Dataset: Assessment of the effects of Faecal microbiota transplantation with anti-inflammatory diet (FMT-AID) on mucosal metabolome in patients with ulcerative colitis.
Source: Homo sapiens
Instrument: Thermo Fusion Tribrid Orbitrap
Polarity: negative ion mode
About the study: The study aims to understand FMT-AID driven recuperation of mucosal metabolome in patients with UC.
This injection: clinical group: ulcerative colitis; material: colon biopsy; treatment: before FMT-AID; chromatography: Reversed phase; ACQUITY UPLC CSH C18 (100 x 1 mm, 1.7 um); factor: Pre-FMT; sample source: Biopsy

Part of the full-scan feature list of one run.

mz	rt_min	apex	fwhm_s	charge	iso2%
260.917	2.62	2.5e4	89	-	-
205.933	2.62	2.5e4	82	-	-
345.011	2.62	2.1e4	75	-	-
536.070	2.62	2.0e4	104	-	-
327.914	2.62	1.5e4	19	-	-
148.939	2.62	1.5e4	89	-	-
286.105	2.62	1.3e4	16	-	-
174.023	2.65	7.0e4	14	-	-
242.011	2.65	6.3e4	17	-	-
243.932	2.65	2.7e4	28	-	-
162.042	2.65	2.0e4	9	-	-
130.033	2.65	1.9e4	10	-	-
160.939	2.65	1.6e4	54	-	-
142.936	2.65	1.6e4	85	-	-
256.946	2.65	1.5e4	10	-	-
241.892	2.68	6.3e4	89	-	-
160.893	2.68	3.4e4	117	-	-
293.982	2.68	2.2e4	47	-	-
481.082	2.68	1.8e4	21	-	-
482.032	2.68	1.8e4	19	-	-
318.946	2.68	1.3e4	7	-	-
451.102	2.71	3.9e4	22	-	-
112.999	2.71	3.1e4	175	-	-
418.097	2.71	2.4e4	80	-	-
419.092	2.71	1.8e4	21	-	-
291.875	2.71	1.7e4	87	-	-
311.834	2.71	1.7e4	82	-	-
309.109	2.71	1.6e4	26	-	-
483.041	2.71	1.4e4	12	-	-
391.017	2.74	9.2e4	80	-	-
143.933	2.74	6.6e4	82	-	-
171.947	2.74	4.4e4	95	-	-
139.016	2.74	4.2e4	16	-	-
420.997	2.74	2.9e4	77	-	-
421.946	2.74	2.7e4	61	-	-
236.079	2.74	2.4e4	10	-	-
172.061	2.74	2.0e4	10	-	-
244.962	2.74	1.8e4	35	-	-
229.083	2.74	1.3e4	14	-	-
232.935	2.74	1.2e4	10	-	-
264.137	2.77	2.8e4	19	-	-
178.949	2.77	1.3e4	12	-	-
197.032	2.79	1.5e5	28	-	-
235.944	2.79	2.6e4	7	-	-
155.010	2.79	2.6e4	91	-	-
281.950	2.79	2.2e4	9	-	-
412.998	2.82	2.2e4	76	-	-
656.113	2.82	1.6e4	31	-	-
235.039	2.82	1.2e4	33	-	-
159.010	2.85	2.8e4	95	-	-
188.888	2.85	1.5e4	90	-	-
133.050	2.85	1.5e4	9	-	-
88.988	2.88	4.6e4	96	-	-
677.091	2.88	1.6e4	36	-	-
209.067	2.88	1.3e4	82	-	-
171.027	2.91	2.3e5	14	-	-
185.962	2.91	1.9e5	14	-	-
247.962	2.91	1.1e5	14	-	-
105.019	2.91	1.0e5	105	-	-
160.998	2.91	3.7e4	14	-	-
202.965	2.91	3.6e4	14	-	-
188.017	2.91	3.4e4	12	-	-
232.998	2.91	3.1e4	12	-	-
227.905	2.91	2.9e4	14	-	-
297.945	2.91	2.7e4	10	-	-
222.989	2.91	2.6e4	14	-	-
237.934	2.91	2.3e4	14	-	-
186.963	2.91	2.2e4	10	-	-
229.902	2.91	2.2e4	14	-	-
129.036	2.91	2.0e4	10	-	-
222.999	2.91	1.9e4	10	-	-
257.984	2.91	1.7e4	9	-	-
667.066	2.91	1.3e4	33	-	-
664.057	2.94	7.2e4	42	1	-
391.901	2.94	3.1e4	95	-	-
709.112	2.94	2.8e4	42	-	-
315.950	2.94	1.6e4	10	-	-
239.015	2.94	1.6e4	12	-	-
183.913	2.94	1.4e4	31	-	-
67.905	2.97	5.3e4	40	-	-
285.073	2.97	3.4e4	49	-	-
306.077	2.97	2.8e4	42	-	-
711.071	2.97	2.1e4	40	-	-
243.968	2.97	2.0e4	16	-	-
732.044	2.97	1.7e4	36	-	-
649.091	2.97	1.6e4	31	-	-
304.087	2.97	1.4e4	40	-	-
404.179	3.00	9.2e4	24	1	-
655.109	3.00	6.0e4	42	-	-
67.906	3.00	2.2e4	40	-	-
338.067	3.00	2.1e4	42	-	-
131.915	3.00	1.4e4	111	-	-
161.045	3.03	2.1e5	17	1	-
199.072	3.03	2.1e4	19	-	-
303.084	3.05	1.3e5	47	-	-
216.909	3.05	2.7e4	110	-	-
257.078	3.05	2.3e4	36	-	-
91.005	3.05	1.8e4	14	-	-
125.035	3.05	1.5e4	10	-	-
139.016	3.08	5.1e4	17	-	-
89.026	3.08	2.4e4	43	-	-
232.083	3.08	2.3e4	28	-	-
635.121	3.08	2.1e4	42	-	-
490.818	3.08	1.5e4	85	-	-
157.872	3.08	1.5e4	23	-	-
84.009	3.08	1.3e4	36	-	-
325.065	3.11	2.1e4	49	-	-
232.004	3.11	1.7e4	9	-	-
126.020	3.11	1.5e4	106	-	-
112.987	3.11	1.4e4	31	-	-
100.004	3.11	1.4e4	120	-	-
96.961	3.11	1.4e4	35	-	-
402.012	3.11	1.2e4	90	-	-
369.000	3.14	8.9e4	188	-	-
375.844	3.14	1.5e4	68	-	-
98.939	3.14	1.3e4	35	-	-
136.863	3.14	1.2e4	78	-	-
297.000	3.17	4.0e4	104	-	-
273.002	3.17	2.5e4	87	-	-
276.021	3.17	1.6e4	89	-	-
208.932	3.17	1.6e4	83	-	-
207.999	3.17	1.3e4	88	-	-
173.926	3.20	1.8e5	92	-	-
129.936	3.20	1.6e5	90	-	-
287.065	3.20	3.9e4	12	-	-
177.903	3.20	1.8e4	82	-	-
292.140	3.20	1.4e4	16	-	-
213.887	3.20	1.3e4	52	-	-
435.120	3.23	5.0e4	59	-	-
257.914	3.23	2.4e4	89	-	-
161.894	3.23	1.9e4	124	-	-
240.903	3.23	1.7e4	83	-	-
157.077	3.23	1.7e4	10	-	-
256.955	3.23	1.4e4	106	-	-
329.839	3.26	2.0e4	83	-	-
233.947	3.26	2.0e4	87	-	-
162.839	3.29	4.0e4	90	-	-
189.932	3.29	1.8e4	97	-	-
203.936	3.29	1.8e4	80	-	-
237.908	3.29	1.7e4	83	-	-
264.873	3.29	1.5e4	76	-	-
400.257	3.29	1.4e4	43	-	-
303.914	3.32	8.2e4	85	-	-
275.880	3.32	5.8e4	85	-	-
309.880	3.32	2.2e4	87	-	-
328.904	3.32	1.9e4	82	-	-
232.932	3.32	1.7e4	90	-	-
237.088	3.32	1.6e4	28	-	-
214.049	3.32	1.3e4	94	-	-
285.909	3.34	1.9e5	87	-	-
360.971	3.34	6.3e4	108	-	-
422.088	3.34	5.7e4	69	-	-
259.816	3.34	4.5e4	85	-	-
103.920	3.34	4.2e4	126	-	-
160.842	3.34	4.1e4	90	-	-
198.936	3.34	4.0e4	90	-	-
179.936	3.34	3.9e4	87	-	-
206.973	3.34	2.2e4	111	-	-
121.904	3.34	2.2e4	57	-	-
325.863	3.34	2.1e4	85	-	-
218.067	3.34	2.1e4	33	-	-
157.872	3.34	2.0e4	24	-	-
368.062	3.34	1.9e4	76	-	-
164.947	3.37	1.0e5	110	-	-
139.016	3.37	5.8e4	17	-	-
352.854	3.37	5.5e4	87	-	-
162.893	3.37	4.8e4	122	-	-
163.941	3.37	4.4e4	89	-	-
267.848	3.37	4.1e4	83	-	-
178.978	3.37	3.5e4	113	-	-
226.918	3.37	3.4e4	94	-	-
236.927	3.37	2.3e4	87	-	-
122.894	3.37	1.8e4	95	-	-
185.845	3.37	1.8e4	56	-	-
248.900	3.37	1.6e4	85	-	-
163.897	3.40	8.6e4	87	-	-
197.902	3.40	8.0e4	89	-	-
196.885	3.40	7.2e4	144	-	-
207.837	3.40	6.4e4	43	-	-
144.067	3.40	6.1e4	131	-	-
273.073	3.40	6.0e4	12	-	-
123.946	3.40	4.4e4	108	-	-
146.961	3.40	2.5e4	101	-	-
231.871	3.40	2.4e4	83	-	-
190.888	3.40	2.1e4	121	-	-
209.834	3.40	1.9e4	40	-	-
130.936	3.40	1.8e4	87	-	-
112.004	3.40	1.4e4	106	-	-
180.030	3.40	1.3e4	110	-	-
223.849	3.40	1.3e4	30	-	-
237.898	3.40	1.3e4	21	-	-
257.819	3.43	1.4e5	85	-	-
229.874	3.43	7.0e4	85	-	-
258.916	3.43	6.2e4	85	-	-
102.949	3.43	4.3e4	89	-	-
104.954	3.43	3.2e4	112	-	-
227.068	3.43	2.7e4	14	-	-
138.987	3.43	2.2e4	104	-	-
232.945	3.43	2.2e4	103	-	-
246.887	3.43	2.1e4	113	-	-
143.935	3.43	2.0e4	92	-	-
309.857	3.43	2.0e4	87	-	-
263.044	3.43	1.8e4	9	-	-
290.063	3.43	1.7e4	12	-	-
158.893	3.43	1.7e4	131	-	-
127.870	3.43	1.6e4	43	-	-
394.891	3.43	1.4e4	50	-	-
204.967	3.43	1.3e4	38	-	-
161.926	3.43	1.3e4	56	-	-
202.916	3.43	1.3e4	49	-	-
241.883	3.46	1.2e5	89	-	-
186.929	3.46	6.6e4	90	-	-
119.907	3.46	6.6e4	89	-	-
236.930	3.46	5.1e4	90	-	-
353.896	3.46	4.3e4	83	-	-
307.856	3.46	3.9e4	87	-	-
180.900	3.46	3.9e4	89	-	-
309.870	3.46	3.6e4	83	-	-
142.996	3.46	3.1e4	101	-	-
288.858	3.46	3.0e4	36	-	-
316.948	3.46	3.0e4	69	-	-
165.894	3.46	2.7e4	87	-	-
420.842	3.46	2.7e4	78	-	-
375.878	3.46	2.5e4	71	-	-
347.026	3.46	2.1e4	59	-	-
136.910	3.46	2.1e4	85	-	-
240.871	3.46	1.8e4	76	-	-
185.875	3.46	1.8e4	78	-	-
320.887	3.46	1.6e4	66	-	-
183.913	3.46	1.5e4	47	-	-
220.909	3.46	1.4e4	54	-	-
225.897	3.49	1.9e5	87	-	-
248.961	3.49	7.0e4	85	-	-
261.851	3.49	6.6e4	89	-	-
205.840	3.49	6.4e4	42	-	-
335.891	3.49	5.3e4	87	-	-
157.012	3.49	4.4e4	97	-	-
242.852	3.49	2.7e4	57	-	-
226.966	3.49	2.7e4	87	-	-
220.814	3.49	2.7e4	42	-	-
460.019	3.49	2.5e4	89	-	-
290.854	3.49	2.2e4	78	-	-
89.026	3.49	2.0e4	19	-	-
134.866	3.49	1.9e4	85	-	-
187.904	3.49	1.8e4	52	-	-
164.895	3.49	1.6e4	103	-	-
289.886	3.49	1.6e4	83	-	-
200.851	3.49	1.5e4	42	-	-
187.874	3.49	1.4e4	45	-	-
420.010	3.49	1.4e4	66	-	-
182.897	3.49	1.3e4	52	-	-
193.035	3.49	1.3e4	47	-	-
238.932	3.49	1.3e4	43	-	-
192.929	3.52	7.2e4	90	-	-
205.936	3.52	4.2e4	89	-	-
146.923	3.52	3.6e4	90	-	-
218.817	3.52	3.1e4	40	-	-
125.873	3.52	2.4e4	75	-	-
199.899	3.52	2.3e4	85	-	-
157.872	3.52	2.1e4	26	-	-
188.933	3.52	1.9e4	83	-	-
143.035	3.52	1.9e4	278	-	-
105.936	3.52	1.6e4	88	-	-
421.884	3.52	1.5e4	42	-	-
102.933	3.52	1.5e4	83	-	-
138.980	3.52	1.2e4	36	-	-
180.879	3.52	1.2e4	28	-	-
102.957	3.55	1.0e5	94	-	-
233.931	3.55	8.8e4	90	-	-
99.926	3.55	8.8e4	129	-	-
157.901	3.55	7.5e4	56	-	-
217.866	3.55	7.1e4	45	-	-
371.901	3.55	6.5e4	83	-	-
219.845	3.55	6.3e4	83	-	-
265.851	3.55	6.2e4	83	-	-
227.894	3.55	5.9e4	89	-	-
176.875	3.55	5.6e4	54	-	-
221.842	3.55	4.1e4	83	-	-
230.843	3.55	3.1e4	42	-	-
194.924	3.55	3.1e4	90	-	-
159.894	3.55	3.1e4	103	-	-
254.917	3.55	2.7e4	69	-	-
275.919	3.55	2.7e4	87	-	-
234.002	3.55	2.2e4	71	-	-
237.930	3.55	2.1e4	108	-	-
277.877	3.55	2.1e4	85	-	-
506.974	3.55	2.1e4	82	-	-
365.884	3.55	1.8e4	85	-	-
166.924	3.55	1.6e4	78	-	-
275.906	3.55	1.6e4	85	-	-
170.871	3.55	1.5e4	68	-	-
536.823	3.55	1.4e4	87	-	-
177.021	3.55	1.3e4	17	-	-
221.852	3.55	1.2e4	33	-	-
146.938	3.58	1.6e5	90	-	-
255.822	3.58	1.3e5	87	-	-
142.914	3.58	1.3e5	56	-	-
215.868	3.58	1.1e5	49	-	-
278.829	3.58	8.6e4	50	-	-
155.874	3.58	6.7e4	61	-	-
113.926	3.58	5.4e4	115	-	-
98.956	3.58	5.4e4	147	-	-
228.846	3.58	5.0e4	43	-	-
135.902	3.58	4.4e4	89	-	-
183.848	3.58	3.5e4	59	-	-
310.931	3.58	3.0e4	82	-	-
299.919	3.58	2.4e4	89	-	-
424.819	3.58	1.8e4	75	-	-
359.853	3.58	1.6e4	78	-	-
157.863	3.58	1.4e4	76	-	-
164.836	3.58	1.4e4	71	-	-
254.927	3.58	1.3e4	61	-	-
378.919	3.58	1.2e4	49	-	-
233.155	3.58	1.2e4	26	-	-
186.904	3.60	1.7e5	56	-	-
242.944	3.60	8.2e4	90	-	-
139.016	3.60	6.6e4	16	-	-
280.826	3.60	5.6e4	54	-	-
238.875	3.60	4.3e4	45	-	-
307.891	3.60	4.2e4	83	-	-
291.865	3.60	3.5e4	83	-	-
326.904	3.60	3.2e4	78	-	-
178.880	3.60	2.7e4	50	-	-
356.831	3.60	2.5e4	82	-	-
315.834	3.60	2.3e4	85	-	-
210.880	3.60	2.3e4	50	-	-
317.831	3.60	1.9e4	85	-	-
199.881	3.60	1.8e4	47	-	-
301.835	3.60	1.6e4	24	-	-
142.953	3.60	1.5e4	38	-	-
158.909	3.60	1.3e4	45	-	-
439.889	3.60	1.2e4	45	-	-
178.872	3.63	1.8e4	50	-	-
259.130	3.63	1.8e4	49	-	-
143.914	3.63	1.7e4	50	-	-
184.890	3.63	1.3e4	56	-	-
112.040	3.63	1.3e4	73	-	-
310.938	3.63	1.2e4	31	-	-
145.051	3.66	5.7e4	68	-	-
184.916	3.66	4.1e4	115	-	-
187.889	3.66	1.7e4	99	-	-
248.904	3.66	1.7e4	57	-	-
148.919	3.66	1.5e4	87	-	-
237.092	3.69	2.6e5	10	1	-
158.978	3.69	1.2e5	94	1	-
180.973	3.69	6.8e4	83	-	-
101.941	3.69	4.8e4	87	-	-
305.080	3.69	2.3e4	7	-	-
192.979	3.69	1.6e4	52	-	-
134.047	3.72	2.5e5	12	-	-
266.090	3.72	8.7e4	10	-	-
411.013	3.72	7.6e4	10	-	-
325.073	3.72	4.3e4	10	-	-
313.093	3.72	3.5e4	9	-	-
390.955	3.72	2.8e4	9	-	-
364.067	3.72	2.6e4	7	-	-
451.122	3.72	2.4e4	7	-	-
479.000	3.72	2.0e4	9	-	-
356.122	3.72	1.8e4	9	-	-
342.106	3.72	1.8e4	7	-	-
366.015	3.72	1.6e4	7	-	-
400.984	3.72	1.6e4	9	-	-
378.098	3.75	1.0e5	10	-	-
614.138	3.75	3.1e4	10	-	-
452.021	3.75	2.3e4	50	-	-
392.089	3.75	1.8e4	7	-	-
130.983	3.75	1.6e4	83	-	-
380.083	3.75	1.5e4	7	-	-
167.018	3.75	1.4e4	44	-	-
126.987	3.78	2.9e4	58	-	-
267.099	3.78	2.6e4	23	-	-
544.239	3.78	2.5e4	21	-	-
384.033	3.81	1.1e5	57	1	-
446.966	3.81	1.1e5	24	1	21
430.039	3.81	3.7e4	61	-	-
414.044	3.81	2.8e4	31	-	-
113.989	3.81	2.4e4	95	-	-
307.034	3.81	2.2e4	51	-	-
363.049	3.81	2.1e4	43	-	-
710.100	3.81	1.7e4	19	-	-
486.959	3.81	1.4e4	26	-	-
191.936	3.81	1.3e4	61	-	-
437.010	3.84	1.0e5	26	-	-
237.088	3.84	1.0e5	12	-	-
445.008	3.84	9.6e4	30	-	-
445.958	3.84	8.8e4	24	-	-
348.038	3.84	8.3e4	26	-	-
127.015	3.84	5.4e4	422	-	-
445.018	3.84	4.7e4	31	-	-
430.993	3.84	4.3e4	23	-	-
347.053	3.84	3.6e4	45	-	-
432.018	3.84	3.2e4	21	-	-
184.986	3.84	2.5e4	142	-	-
213.880	3.84	2.1e4	95	-	-
467.000	3.84	1.9e4	28	-	-
504.998	3.84	1.9e4	30	-	-
426.981	3.84	1.7e4	40	-	-
588.077	3.84	1.5e4	26	-	-
717.071	3.84	1.5e4	9	-	-
251.104	3.84	1.5e4	23	-	-
